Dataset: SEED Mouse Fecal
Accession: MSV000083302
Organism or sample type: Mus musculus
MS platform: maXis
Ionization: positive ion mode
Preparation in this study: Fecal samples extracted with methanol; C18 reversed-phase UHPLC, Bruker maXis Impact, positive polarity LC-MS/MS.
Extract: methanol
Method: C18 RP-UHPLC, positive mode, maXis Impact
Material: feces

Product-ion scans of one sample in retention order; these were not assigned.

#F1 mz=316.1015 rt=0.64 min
(166.049, 100); (148.039, 45); (184.061, 31); (102.091, 15); (167.051, 10); (86.098, 5); (70.066, 5); (113.036, 4); (84.082, 4); (84.043, 4); (72.082, 4); (100.022, 3); (116.071, 3); (185.064, 3); (129.101, 2); (183.115, 2); (115.086, 2); (175.086, 2).

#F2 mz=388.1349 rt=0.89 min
(214.082, 100); (98.060, 68); (168.077, 41); (210.087, 36); (113.035, 36); (197.056, 33); (238.081, 22); (256.090, 20); (215.085, 13); (86.095, 8); (162.054, 7); (196.068, 6); (110.073, 5); (130.086, 5); (201.072, 5); (116.067, 5); (129.103, 5); (186.107, 5).

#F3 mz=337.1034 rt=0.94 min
(291.098, 100); (245.093, 65); (337.102, 51); (216.089, 32); (262.097, 11); (187.087, 11); (217.089, 8); (246.093, 7); (292.101, 7); (194.101, 7); (319.130, 7); (164.072, 6); (263.103, 6); (136.076, 4); (147.114, 4); (260.113, 4); (218.095, 3); (165.102, 3).

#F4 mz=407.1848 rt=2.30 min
(148.043, 100); (185.080, 62); (407.183, 60); (85.029, 29); (260.093, 20); (217.051, 19); (190.051, 14); (144.103, 13); (130.051, 12); (306.100, 11); (162.057, 11); (131.016, 10); (130.085, 9); (293.112, 9); (289.073, 8); (146.025, 8); (173.090, 8); (136.075, 8).

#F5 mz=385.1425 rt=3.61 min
(180.101, 100); (124.075, 14); (181.105, 11); (303.169, 6); (138.091, 3); (120.081, 2).

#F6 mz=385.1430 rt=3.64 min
(180.101, 100); (124.075, 16); (181.105, 11); (303.170, 7); (120.081, 3); (138.090, 3); (86.097, 2).

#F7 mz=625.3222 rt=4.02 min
(622.028, 100); (623.032, 25); (540.006, 13); (477.989, 5); (558.015, 5); (393.971, 3); (475.994, 3); (455.988, 3); (541.008, 2); (413.977, 2).

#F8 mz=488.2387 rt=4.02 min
(180.101, 100); (345.144, 50); (303.170, 24); (181.105, 14); (346.147, 11); (124.075, 7); (363.154, 6); (304.173, 5); (265.158, 3); (122.026, 3); (333.143, 2); (311.165, 2); (285.122, 2); (145.064, 2); (166.086, 2).

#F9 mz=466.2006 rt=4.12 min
(180.101, 100); (303.170, 13); (181.105, 12); (124.076, 10); (304.173, 3).

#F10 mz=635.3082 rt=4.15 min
(343.165, 100); (344.168, 23); (635.307, 19); (180.101, 5); (467.240, 5); (466.233, 4); (511.229, 4); (510.223, 4); (333.195, 4); (345.170, 3).

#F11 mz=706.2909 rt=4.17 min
(299.138, 100); (585.271, 53); (703.341, 49); (281.128, 36); (586.272, 32); (567.260, 31); (180.101, 29); (229.155, 21); (287.139, 18); (525.249, 17); (300.143, 16); (453.176, 16); (704.337, 14); (454.175, 13); (578.254, 13); (568.261, 12); (452.169, 11); (126.091, 10).

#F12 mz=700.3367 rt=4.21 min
(450.169, 100); (700.336, 98); (451.175, 74); (698.321, 63); (577.267, 36); (575.253, 35); (576.259, 30); (452.179, 26); (573.237, 22); (574.243, 17); (301.154, 14); (578.270, 10); (303.170, 9); (180.101, 7); (408.158, 7); (453.181, 7); (271.144, 6); (410.173, 6).

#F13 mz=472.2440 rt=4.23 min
(180.101, 100); (347.160, 23); (303.170, 15); (181.105, 13); (168.065, 7); (348.162, 5); (124.075, 4); (304.173, 4).

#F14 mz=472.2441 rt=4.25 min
(180.102, 100); (347.160, 18); (181.105, 12); (303.170, 12); (168.065, 8); (124.075, 5); (348.162, 4); (345.176, 3); (304.173, 2).

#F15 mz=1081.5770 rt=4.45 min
(593.332, 100); (591.317, 64); (595.347, 54); (594.336, 38); (592.320, 24); (596.351, 17); (343.165, 8); (468.249, 5); (469.256, 5); (344.172, 4); (470.264, 3); (597.353, 3).

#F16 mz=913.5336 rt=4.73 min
(355.263, 100); (371.258, 75); (389.268, 52); (373.273, 46); (369.242, 29); (356.267, 25); (372.261, 21); (353.248, 16); (390.273, 15); (374.276, 12); (387.253, 10); (407.279, 9); (370.244, 8); (405.263, 7); (351.232, 5); (354.251, 5); (429.258, 4); (388.257, 3).

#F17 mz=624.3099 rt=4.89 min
(622.028, 100); (540.006, 11); (468.213, 6); (477.990, 4); (558.017, 4); (500.239, 3); (482.228, 3); (180.102, 2); (475.993, 2); (393.970, 2); (455.987, 2).

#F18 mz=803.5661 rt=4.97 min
(341.247, 100); (359.258, 45); (342.251, 25); (360.261, 11); (323.237, 7); (353.247, 6); (355.263, 5); (373.273, 4); (371.257, 3); (343.254, 3); (377.269, 3); (389.268, 2).

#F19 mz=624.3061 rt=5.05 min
(622.028, 100); (540.006, 10); (468.213, 5); (477.989, 4); (558.016, 4); (301.154, 3); (605.297, 3); (393.971, 2); (475.993, 2); (414.178, 2); (606.286, 2); (587.287, 2); (464.216, 2).

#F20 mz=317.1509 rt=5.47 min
(180.102, 100); (206.049, 56); (224.059, 28); (204.033, 21); (124.076, 16); (181.104, 14); (222.042, 13); (242.070, 13); (138.090, 9); (121.089, 9); (194.114, 7); (240.053, 6); (159.117, 5); (126.090, 4); (223.048, 4); (149.095, 4); (241.063, 4); (315.196, 4).

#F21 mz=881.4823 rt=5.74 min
(303.170, 100); (301.154, 49); (180.102, 34); (299.139, 31); (287.139, 30); (589.302, 25); (579.317, 24); (304.174, 19); (289.154, 19); (454.233, 17); (591.317, 13); (756.396, 11); (580.319, 9); (590.305, 9); (302.158, 8); (593.334, 8); (466.235, 8); (757.402, 6).

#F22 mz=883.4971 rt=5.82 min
(180.102, 100); (301.154, 88); (303.170, 83); (287.138, 52); (591.317, 46); (299.138, 45); (289.154, 43); (305.185, 32); (579.318, 28); (593.332, 21); (581.333, 20); (454.234, 18); (302.157, 16); (592.320, 15); (304.174, 15); (468.248, 14); (466.234, 14); (758.412, 13).

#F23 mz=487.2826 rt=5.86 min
(162.112, 100); (203.106, 11); (428.211, 10); (163.114, 8); (326.178, 6); (445.292, 4); (149.134, 4); (121.099, 4); (485.293, 4); (123.043, 4); (204.110, 3); (137.059, 3); (187.112, 3); (153.089, 3); (429.212, 3); (209.078, 3); (251.175, 3); (173.132, 3).

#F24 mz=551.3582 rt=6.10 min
(180.101, 100); (136.112, 22); (259.180, 22); (181.105, 12); (426.274, 6); (549.286, 4); (305.185, 4); (126.091, 3); (260.184, 3); (427.281, 3); (301.192, 3); (124.075, 3); (137.115, 2); (257.112, 2).

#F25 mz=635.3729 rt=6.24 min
(635.371, 100); (130.085, 19); (633.388, 19); (633.357, 18); (325.200, 16); (282.276, 15); (171.116, 13); (123.040, 12); (85.029, 11); (253.194, 10); (329.162, 10); (315.197, 10); (147.115, 10); (317.204, 10); (251.177, 10); (183.066, 10); (619.356, 9); (181.083, 9).

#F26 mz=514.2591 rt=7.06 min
(514.260, 100); (123.041, 18); (512.247, 16); (197.079, 15); (181.082, 14); (193.085, 13); (309.170, 13); (267.121, 13); (209.073, 13); (511.334, 10); (265.143, 9); (237.108, 9); (251.030, 8); (273.151, 8); (337.255, 8); (253.103, 8); (161.132, 7); (140.066, 7).

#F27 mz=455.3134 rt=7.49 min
(455.313, 100); (355.254, 19); (453.331, 19); (123.043, 13); (437.307, 11); (267.122, 10); (195.099, 10); (181.083, 10); (209.078, 10); (179.069, 10); (163.076, 9); (137.056, 9); (251.122, 8); (165.090, 7); (453.286, 7); (249.109, 7); (317.206, 6); (179.108, 6).

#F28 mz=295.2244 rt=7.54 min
(211.169, 100); (179.067, 69); (93.070, 63); (119.085, 58); (121.100, 55); (209.154, 52); (207.098, 51); (95.087, 46); (149.134, 44); (97.033, 40); (235.132, 39); (293.180, 38).

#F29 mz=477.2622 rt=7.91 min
(477.261, 100); (123.041, 23); (307.111, 18); (363.169, 17); (251.048, 16); (179.068, 16); (181.085, 13); (197.080, 11); (165.089, 9); (193.081, 9); (137.060, 8); (475.333, 7); (195.099, 7); (257.078, 7); (475.293, 6); (139.073, 6); (165.053, 5); (277.144, 5).

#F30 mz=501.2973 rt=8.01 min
(501.297, 100); (499.339, 47); (197.078, 16); (123.042, 15); (181.082, 15); (499.252, 9); (255.118, 9); (137.055, 7); (283.115, 7); (183.063, 7); (195.100, 7); (237.109, 6); (179.070, 6); (193.084, 6); (223.093, 5); (293.135, 5); (95.085, 5); (369.199, 5).

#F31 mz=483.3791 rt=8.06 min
(483.379, 100); (383.292, 23); (481.363, 17); (481.264, 10); (384.298, 7); (193.083, 7); (237.109, 6); (123.042, 5); (399.330, 5); (295.149, 4); (197.078, 4); (321.271, 4); (121.065, 4); (181.084, 3); (267.114, 3); (465.339, 3); (209.079, 3); (164.081, 3).

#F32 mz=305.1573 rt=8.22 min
(305.156, 100); (109.100, 14); (95.087, 11); (107.086, 8); (67.057, 5).

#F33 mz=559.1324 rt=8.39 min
(559.131, 100); (123.041, 23); (557.414, 19); (517.328, 18); (557.365, 16); (181.085, 16); (255.117, 12); (195.008, 10); (237.105, 8); (283.109, 8); (357.068, 8); (311.144, 7); (499.318, 7); (184.887, 7); (301.062, 7); (499.369, 7); (195.102, 6); (501.395, 6).

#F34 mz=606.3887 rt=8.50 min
(606.393, 100); (517.326, 38); (423.384, 28); (200.952, 26); (197.077, 24); (193.082, 18); (137.056, 18); (123.040, 18); (604.361, 17); (207.999, 16); (81.071, 13); (397.370, 12); (209.079, 12); (499.311, 11); (603.401, 11); (307.149, 11); (211.090, 10); (255.120, 10).

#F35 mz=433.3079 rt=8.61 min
(433.308, 100); (431.350, 41); (158.964, 23); (184.888, 12); (90.975, 10); (123.042, 8); (193.085, 7); (223.093, 7); (431.270, 7); (252.880, 6); (377.229, 5); (169.089, 5); (226.954, 5); (175.112, 5); (305.170, 5); (107.048, 5).

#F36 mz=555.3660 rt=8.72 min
(197.080, 100); (237.110, 17); (123.041, 13); (195.098, 11); (181.083, 11); (198.082, 10); (209.077, 7); (179.065, 7); (255.118, 7); (137.056, 6); (123.118, 6); (169.087, 6); (121.102, 6); (553.288, 6); (147.116, 6); (235.129, 5); (553.250, 5); (95.085, 5).

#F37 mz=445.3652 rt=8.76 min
(445.365, 100); (123.042, 14); (443.349, 11); (137.058, 8); (181.083, 7); (255.118, 6); (187.038, 6); (195.099, 5); (237.109, 5); (183.062, 5); (209.079, 4); (221.110, 4); (313.162, 4); (123.117, 4); (165.051, 4); (197.077, 4); (184.889, 4); (237.147, 3).

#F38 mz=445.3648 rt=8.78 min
(445.364, 100); (123.042, 18); (255.120, 13); (237.110, 9); (443.349, 8); (177.088, 7); (443.238, 6); (109.101, 6); (183.062, 5); (223.094, 5); (181.083, 5); (107.086, 5); (165.092, 4); (209.076, 4); (179.064, 4); (197.078, 4); (137.058, 3); (401.257, 3).

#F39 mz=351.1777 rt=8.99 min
(349.185, 100); (351.178, 17); (179.072, 8); (235.131, 7); (181.082, 6); (237.110, 5); (109.099, 5); (251.122, 5); (163.072, 5); (205.084, 4); (193.084, 4); (223.091, 4); (291.156, 4); (294.142, 4); (291.123, 3); (121.101, 3); (209.079, 3); (235.096, 3).

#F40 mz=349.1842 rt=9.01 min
(349.182, 100); (347.181, 9); (291.230, 6); (249.108, 5); (235.138, 5); (291.116, 4); (237.110, 4); (193.083, 4); (347.225, 4); (263.163, 3); (293.139, 3); (123.117, 3); (111.080, 3); (289.212, 3).

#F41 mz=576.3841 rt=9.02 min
(576.384, 100); (164.920, 69); (142.938, 21); (573.448, 10); (123.041, 10); (195.099, 9); (137.057, 9); (181.083, 6); (574.450, 5); (329.156, 5); (184.072, 4); (573.367, 4); (574.413, 4); (197.078, 4); (311.143, 4); (573.868, 4); (237.114, 4); (255.118, 4).

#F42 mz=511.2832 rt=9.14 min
(142.938, 100); (256.263, 53); (283.263, 51); (284.265, 11); (257.266, 9); (144.935, 7); (228.230, 6); (123.042, 6); (193.083, 4); (274.273, 4); (267.120, 3); (197.076, 3); (102.092, 3); (181.083, 3); (249.109, 3); (311.296, 3); (147.116, 3); (509.255, 3).

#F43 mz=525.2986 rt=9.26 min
(142.938, 100); (522.596, 23); (523.605, 11); (123.043, 9); (184.889, 6); (179.067, 5); (195.098, 5); (223.090, 5); (293.134, 5); (181.083, 4); (197.079, 4); (193.083, 4); (237.111, 4); (209.077, 4); (523.278, 4); (221.117, 4); (255.119, 4); (307.154, 3).

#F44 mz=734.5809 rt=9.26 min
(554.513, 100); (732.480, 78); (732.145, 62); (732.814, 59); (282.279, 51); (555.517, 39); (572.525, 32); (264.268, 24); (536.503, 19); (300.290, 19); (573.532, 16); (283.284, 10); (272.259, 9); (265.253, 8); (164.921, 8); (537.505, 7); (556.518, 7); (252.266, 5).

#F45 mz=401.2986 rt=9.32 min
(401.301, 100); (123.041, 10); (255.117, 7); (183.061, 7); (197.080, 5); (165.055, 4); (209.078, 4); (267.117, 4); (181.082, 3); (193.082, 3); (269.133, 3); (121.063, 3); (211.094, 3); (95.049, 2); (256.127, 2); (213.108, 2); (211.127, 2); (295.151, 2).

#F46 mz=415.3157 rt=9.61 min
(415.316, 100); (123.042, 18); (209.078, 9); (137.055, 7); (195.099, 6); (223.093, 5); (255.121, 5); (181.082, 5); (207.099, 5); (183.063, 4); (121.064, 4); (197.077, 4); (413.320, 3); (211.088, 3); (349.183, 3); (329.167, 3); (184.884, 2); (251.129, 2).

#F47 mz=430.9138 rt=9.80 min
(429.331, 100); (158.963, 19); (90.977, 16); (226.951, 9); (184.888, 8); (123.041, 8); (209.078, 5); (223.092, 4); (177.093, 4); (197.077, 4); (429.247, 4); (181.085, 4); (165.090, 4); (221.115, 4); (179.103, 4); (375.233, 2); (255.119, 2); (271.122, 2).

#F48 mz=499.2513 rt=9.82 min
(429.331, 100); (430.335, 23); (123.041, 22); (181.085, 12); (255.121, 11); (237.110, 11); (137.057, 9); (158.963, 8); (90.976, 8); (226.951, 8); (251.125, 8); (499.254, 7); (295.150, 7); (197.077, 6); (223.094, 6); (184.891, 6); (193.084, 6); (309.166, 5).

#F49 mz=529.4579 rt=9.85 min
(529.458, 100); (527.441, 17); (123.041, 7); (181.084, 4); (137.056, 4); (179.067, 4); (193.084, 3); (255.121, 3); (209.078, 3); (197.078, 3); (237.108, 3); (195.098, 3); (158.962, 3); (165.052, 3); (527.387, 2); (221.112, 2); (253.103, 2); (267.121, 2).

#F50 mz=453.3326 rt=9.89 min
(187.036, 100); (123.042, 30); (193.082, 18); (267.118, 17); (209.078, 16); (237.110, 15); (137.056, 15); (184.887, 14); (181.084, 13); (188.039, 13); (197.078, 12); (295.151, 12); (451.221, 12); (211.093, 11); (451.260, 11); (223.093, 11); (249.109, 9); (179.067, 9).

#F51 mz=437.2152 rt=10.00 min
(123.040, 100); (184.888, 95); (193.082, 70); (251.124, 65); (179.067, 52); (235.130, 48); (435.238, 42); (181.083, 41); (435.208, 40); (137.056, 40); (209.077, 37); (237.108, 36); (191.066, 32); (221.113, 31); (252.874, 30); (267.118, 30); (177.087, 28); (121.063, 27).

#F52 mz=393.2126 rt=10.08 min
(393.208, 100); (391.203, 17); (193.084, 13); (391.248, 10); (335.181, 10); (221.115, 9); (123.042, 7); (235.132, 7); (333.200, 7); (209.076, 6); (163.071, 6); (333.169, 6); (319.182, 6); (261.142, 5); (223.091, 5); (179.066, 4); (195.100, 4); (277.142, 4).

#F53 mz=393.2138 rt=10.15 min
(393.209, 100); (391.242, 16); (391.197, 10); (223.092, 8); (237.110, 7); (335.181, 6); (179.069, 6); (235.131, 6); (191.068, 5); (333.169, 5); (209.078, 5); (249.107, 5); (165.053, 5); (277.144, 5); (291.158, 4); (333.276, 4); (323.142, 4); (391.320, 4).

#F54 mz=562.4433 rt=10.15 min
(562.443, 100); (559.508, 20); (123.042, 13); (226.951, 10); (334.235, 10); (181.082, 9); (158.964, 9); (560.517, 9); (195.097, 9); (137.057, 8); (197.079, 8); (310.312, 6); (559.423, 6); (311.146, 6); (237.110, 6); (209.077, 5); (205.080, 5); (193.084, 5).

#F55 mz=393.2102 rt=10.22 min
(393.210, 100); (391.242, 12); (391.203, 12); (223.094, 9); (209.077, 9); (193.084, 9); (335.182, 7); (123.041, 6); (319.184, 6); (265.101, 6); (279.155, 5); (333.278, 5); (90.975, 4); (323.150, 4); (333.201, 4); (179.103, 4); (277.139, 4); (191.027, 3).

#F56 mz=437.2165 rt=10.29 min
(123.041, 100); (251.124, 84); (209.078, 79); (184.888, 68); (435.298, 66); (435.276, 64); (237.107, 61); (435.240, 57); (195.099, 56); (193.085, 55); (223.093, 53); (197.079, 52); (179.068, 49); (235.127, 48); (265.101, 47); (165.052, 42); (435.199, 34); (267.118, 32).

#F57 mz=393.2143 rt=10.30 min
(393.210, 100); (391.208, 11); (391.241, 11); (209.077, 9); (333.203, 8); (223.091, 8); (193.082, 7); (123.042, 7); (90.976, 6); (181.084, 6); (179.069, 5); (235.131, 5); (335.181, 5); (267.121, 4); (335.222, 4); (333.171, 4); (221.115, 4); (158.966, 4).

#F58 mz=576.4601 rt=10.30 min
(576.459, 100); (334.235, 11); (123.042, 10); (573.485, 6); (181.082, 6); (255.122, 5); (329.155, 5); (137.057, 4); (237.109, 3); (195.101, 3); (197.077, 3); (335.236, 3); (209.078, 3); (283.116, 3); (295.153, 3); (251.126, 2); (221.116, 2); (253.136, 2).

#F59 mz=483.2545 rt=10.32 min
(481.260, 100); (123.041, 79); (223.094, 49); (237.110, 49); (181.083, 41); (209.077, 39); (251.125, 31); (195.099, 26); (193.083, 26); (235.127, 25); (177.088, 25); (255.117, 23); (483.258, 21); (295.152, 21); (121.061, 20); (179.067, 20); (221.113, 19); (295.117, 17).

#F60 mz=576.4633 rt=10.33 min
(576.460, 100); (123.042, 15); (181.083, 12); (573.489, 11); (137.058, 10); (255.121, 9); (329.156, 9); (334.235, 8); (197.078, 8); (183.061, 6); (209.077, 6); (179.068, 6); (195.095, 6); (307.149, 5); (177.088, 5); (237.109, 5); (269.137, 5); (251.121, 5).

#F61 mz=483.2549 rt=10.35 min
(481.263, 100); (123.042, 72); (223.094, 50); (209.077, 49); (181.082, 35); (483.260, 35); (237.110, 34); (197.077, 31); (235.130, 29); (195.099, 29); (255.117, 29); (193.083, 28); (221.115, 27); (137.057, 24); (295.154, 24); (253.140, 20); (253.103, 20); (179.066, 19).

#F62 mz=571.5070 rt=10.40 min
(571.506, 100); (123.041, 11); (569.489, 9); (181.083, 7); (569.305, 5); (195.098, 5); (197.077, 4); (137.057, 4); (209.079, 4); (255.118, 3); (237.109, 3); (223.093, 3); (179.069, 3); (329.154, 2); (235.131, 2); (253.103, 2); (251.125, 2); (267.121, 2).

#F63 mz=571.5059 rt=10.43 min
(571.506, 100); (569.490, 23); (123.042, 13); (181.083, 7); (137.056, 6); (197.078, 6); (195.098, 5); (569.289, 5); (237.108, 5); (255.119, 5); (193.083, 4); (209.078, 4); (179.068, 4); (251.125, 4); (223.095, 4); (309.130, 4); (211.095, 4); (221.114, 4).

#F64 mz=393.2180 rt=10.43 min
(209.077, 100); (391.250, 84); (391.211, 81); (223.093, 72); (123.040, 59); (391.183, 56); (191.067, 47); (221.113, 43); (323.146, 42); (263.163, 38); (333.165, 35); (205.085, 35); (335.182, 33); (391.318, 30); (319.185, 30); (193.084, 29); (163.071, 27); (335.219, 27).

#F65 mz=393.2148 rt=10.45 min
(393.209, 100); (391.245, 26); (391.207, 15); (193.084, 13); (333.204, 11); (335.181, 10); (123.042, 10); (391.173, 10); (163.073, 8); (235.130, 7); (221.077, 6); (305.210, 6); (209.076, 6); (181.085, 6); (205.084, 6); (237.107, 6); (249.111, 6); (391.318, 5).

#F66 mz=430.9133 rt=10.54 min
(158.963, 100); (90.977, 73); (226.950, 48); (429.317, 35); (255.120, 26); (209.077, 25); (179.067, 20); (197.078, 19); (137.056, 19); (123.041, 18); (193.082, 15); (251.089, 11); (297.132, 10); (237.112, 9); (429.258, 9); (235.126, 9); (429.229, 9); (375.217, 9).

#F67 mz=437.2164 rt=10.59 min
(123.041, 100); (193.084, 71); (209.078, 57); (181.084, 52); (251.124, 46); (237.111, 45); (163.072, 39); (435.238, 35); (267.118, 33); (177.087, 30); (184.888, 30); (235.131, 30); (197.075, 30); (309.128, 29); (179.067, 29); (277.145, 29); (121.061, 28); (165.088, 26).

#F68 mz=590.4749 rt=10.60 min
(590.475, 100); (587.551, 15); (123.041, 10); (587.501, 10); (334.235, 9); (329.156, 8); (197.078, 8); (181.083, 8); (255.118, 6); (588.551, 6); (237.107, 5); (137.056, 5); (588.504, 5); (183.061, 5); (195.098, 4); (179.102, 4); (177.088, 4); (211.093, 4).

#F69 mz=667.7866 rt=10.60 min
(667.786, 100); (123.042, 9); (137.057, 7); (181.083, 7); (226.952, 6); (255.120, 6); (237.107, 6); (209.077, 5); (158.965, 4); (197.075, 3); (311.147, 3); (179.067, 3); (369.188, 3); (195.098, 3); (223.092, 3); (341.157, 3); (221.116, 3); (665.440, 3).

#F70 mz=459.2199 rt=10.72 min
(123.041, 100); (197.078, 58); (255.119, 53); (137.057, 46); (269.133, 32); (181.082, 31); (183.062, 29); (195.099, 28); (209.078, 23); (237.106, 22); (251.124, 21); (329.158, 20); (457.236, 19); (267.121, 19); (235.129, 17); (193.082, 17); (459.216, 16); (223.095, 16).

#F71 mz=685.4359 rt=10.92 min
(685.436, 100); (123.041, 5); (137.057, 3); (329.156, 3); (237.109, 2); (209.079, 2); (255.122, 2); (195.098, 2); (181.083, 2); (193.085, 2); (197.079, 1); (683.634, 1); (683.568, 1); (253.106, 1); (325.159, 1); (683.338, 1); (369.189, 1); (385.187, 1).

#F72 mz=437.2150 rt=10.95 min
(193.082, 100); (123.041, 92); (179.067, 66); (177.087, 66); (435.233, 56); (221.117, 50); (251.125, 50); (181.082, 48); (435.202, 46); (137.057, 46); (267.120, 44); (209.079, 40); (249.109, 37); (435.312, 37); (309.136, 36); (255.121, 36); (237.113, 33); (235.130, 33).

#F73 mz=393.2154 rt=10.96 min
(391.245, 100); (391.199, 75); (209.078, 49); (193.083, 45); (123.040, 40); (205.083, 31); (181.081, 30); (223.094, 28); (277.141, 28); (335.179, 27); (391.321, 26); (163.073, 25); (263.161, 25); (165.092, 24); (207.101, 23); (249.108, 23); (265.104, 23); (237.111, 22).

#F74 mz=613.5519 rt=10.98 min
(613.554, 100); (123.041, 21); (181.083, 10); (197.078, 9); (611.418, 9); (209.080, 8); (195.098, 8); (237.105, 7); (329.155, 7); (137.057, 6); (611.534, 6); (251.124, 6); (311.144, 5); (179.066, 5); (611.305, 5); (211.092, 5); (295.152, 4); (253.105, 4).
